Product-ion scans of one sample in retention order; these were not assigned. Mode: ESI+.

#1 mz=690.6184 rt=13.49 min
549.487 100
575.503 22

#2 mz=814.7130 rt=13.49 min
67.934 2
116.071 14
143.179 3
164.132 3
184.073 41
236.030 14
238.034 4
251.051 2
290.876 3
329.161 2
341.305 15
342.308 15
343.312 6
361.273 31
601.208 3
627.534 14
628.538 16
629.541 100
797.160 3

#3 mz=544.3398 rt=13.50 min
77.960 5
142.894 5
185.199 5
207.833 6
211.911 32
211.925 100
211.936 20
211.945 17
211.953 17
211.962 17
211.970 13
222.154 4
261.141 4
355.283 7
413.013 5
445.684 4
452.809 5
504.007 5
506.746 5

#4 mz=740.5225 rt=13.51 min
72.081 82
114.042 3
120.967 5
164.008 51
166.012 4
184.097 3
252.926 3
395.916 3
410.866 3
477.296 3
577.511 7
599.493 36
697.469 31
704.144 4
707.758 3
712.999 14
740.515 100

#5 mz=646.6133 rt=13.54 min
67.989 2
67.996 2
106.077 2
129.000 2
166.130 2
191.052 2
202.898 2
311.257 16
312.261 26
313.272 15
314.277 31
315.279 15
335.377 2
366.061 2
372.282 3
403.767 2
549.487 9
550.492 15
551.494 100
611.509 2

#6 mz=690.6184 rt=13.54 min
549.487 100
575.503 34

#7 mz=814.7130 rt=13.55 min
57.933 3
73.977 3
92.979 3
105.894 3
107.900 3
121.041 3
184.073 43
267.719 3
324.060 3
341.304 6
342.309 13
343.312 13
361.274 39
421.355 3
502.009 4
590.496 4
627.534 4
628.538 17
629.542 100

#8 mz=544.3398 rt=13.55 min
64.066 4
67.886 5
93.129 5
114.847 5
115.130 6
122.871 6
211.771 56
211.784 100
268.700 5
355.284 6
437.175 5
454.077 6

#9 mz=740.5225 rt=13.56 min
65.004 4
65.057 5
72.081 90
136.163 5
164.008 72
165.012 8
166.013 4
362.019 5
381.097 4
397.180 5
577.510 19
599.494 37
681.498 6
697.469 36
712.201 10
740.516 100

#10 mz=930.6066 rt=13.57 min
77.920 5
211.910 44
211.925 100
211.954 27
389.754 6
476.146 5
734.470 10

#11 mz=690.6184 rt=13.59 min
549.487 100
575.503 48

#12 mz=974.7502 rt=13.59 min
171.116 5
211.876 4
211.906 21
211.920 100
211.932 15
211.942 18
211.951 22
211.960 21
211.968 13
256.758 4
329.171 4
463.315 4
728.655 4

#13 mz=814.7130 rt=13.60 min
63.952 3
73.991 4
131.902 4
184.073 56
324.967 4
341.304 8
342.308 7
351.196 4
361.273 40
407.491 4
627.531 7
628.540 7
629.543 100

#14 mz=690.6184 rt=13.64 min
184.073 1
549.488 100
575.503 51

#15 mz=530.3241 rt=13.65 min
72.045 8
84.951 4
91.875 4
133.086 5
211.911 19
211.925 100
211.937 15
211.947 17
211.956 25
211.965 23
211.974 11
257.211 5
285.912 4
291.231 5
313.273 7
347.825 4
359.206 32
361.273 7
380.338 4
380.921 4
395.715 4
399.259 4
485.346 14
495.439 21

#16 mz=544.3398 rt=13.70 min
65.022 5
86.060 13
92.875 6
180.049 7
209.089 7
211.771 99
211.784 100
244.107 7
271.190 70
299.222 50
327.253 27
355.284 38
440.671 8
467.409 36
532.836 6
534.941 7

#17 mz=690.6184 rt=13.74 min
184.073 3
291.231 2
365.270 4
549.488 69
575.503 36
673.504 100

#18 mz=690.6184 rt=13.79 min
184.073 1
291.232 2
365.268 3
549.487 33
575.503 16
655.494 2
673.503 100

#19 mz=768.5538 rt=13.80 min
57.071 2
71.086 1
72.081 5
146.982 3
155.010 16
156.014 2
184.073 3
192.003 2
201.164 1
213.164 1
227.180 2
228.183 3
267.268 3
293.226 4
294.230 5
295.234 3
311.237 7
312.240 9
313.244 4
341.305 7
342.309 12
343.311 6
386.278 2
396.318 2
421.271 3
422.275 4
579.535 17
585.485 6
599.501 2
651.535 9
652.536 2
653.541 100
709.477 7
712.700 2
751.519 1
768.548 10

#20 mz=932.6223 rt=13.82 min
74.024 3
121.088 4
130.098 4
130.982 3
211.905 13
211.919 100
211.940 14
211.949 17
211.957 17
211.966 12
211.975 6
238.948 4
285.809 4
388.794 4
458.659 4
515.944 4
553.205 4
683.212 4
733.454 4
791.796 4

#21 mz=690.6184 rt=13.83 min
184.074 1
211.906 1
211.920 7
211.932 1
211.942 1
211.951 2
211.960 1
291.232 1
365.269 1
549.487 37
575.503 20
655.495 2
673.503 100

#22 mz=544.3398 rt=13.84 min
61.896 2
113.840 2
136.062 3
162.937 2
184.074 3
211.778 71
265.033 2
271.190 100
288.837 2
304.208 2
330.141 2
355.284 45
417.254 2
467.410 27
529.095 2

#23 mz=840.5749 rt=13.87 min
103.965 3
155.823 4
211.893 4
211.917 100
211.931 18
211.941 24
211.950 25
211.959 24
211.968 17
211.988 5
238.190 4
257.068 4
366.824 4
528.778 9
546.788 60
626.757 5
644.763 19
693.404 4
720.462 6
742.443 6
752.521 4

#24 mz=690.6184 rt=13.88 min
65.065 1
184.074 2
186.898 1
279.711 1
315.712 1
349.168 1
468.404 1
549.487 100
551.990 1
575.503 69
583.550 1
617.376 1
673.503 96

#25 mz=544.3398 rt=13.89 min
58.935 4
84.013 4
211.894 4
211.917 100
211.931 15
211.941 20
211.950 29
211.960 24
211.968 17
211.978 4
271.190 33
304.350 4
355.283 5
368.236 5
467.410 6
470.852 5

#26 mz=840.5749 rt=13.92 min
73.905 4
73.908 5
83.090 4
115.837 5
208.839 5
222.942 5
244.896 10
283.052 5
528.778 18
546.788 100
626.755 9
644.766 24
690.558 4
712.783 19
720.462 29
742.444 26
805.906 5

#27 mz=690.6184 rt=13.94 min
65.065 1
137.124 1
148.078 1
153.825 1
184.073 2
549.487 100
575.503 70
585.267 1
673.504 23

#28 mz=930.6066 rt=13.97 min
211.892 5
211.903 14
211.918 100
211.932 18
211.943 26
211.952 32
211.962 29
211.970 14
212.004 4
218.043 4
227.763 4
476.875 4
536.742 4
690.732 4
734.466 7
891.741 4
908.090 4
923.354 4

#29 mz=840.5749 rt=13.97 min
67.897 6
129.873 5
244.896 43
411.143 7
477.085 7
528.777 23
543.311 5
546.788 100
572.266 6
626.752 9
644.764 33
712.761 11
712.829 11
720.465 56
742.446 45

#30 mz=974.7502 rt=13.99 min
77.981 5
83.095 6
93.950 6
156.967 5
192.239 5
195.956 5
211.908 50
211.924 100
211.936 34
211.947 39
211.956 47
211.965 36
211.975 11
220.968 6
225.055 6
467.193 5
693.973 6
757.721 5
852.554 5
912.142 6

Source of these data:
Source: Saccharomyces cerevisiae
Acquired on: Q Exactive
Material: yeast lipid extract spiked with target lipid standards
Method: LC-MS PRM, Q Exactive HF, C18 reverse phase
Data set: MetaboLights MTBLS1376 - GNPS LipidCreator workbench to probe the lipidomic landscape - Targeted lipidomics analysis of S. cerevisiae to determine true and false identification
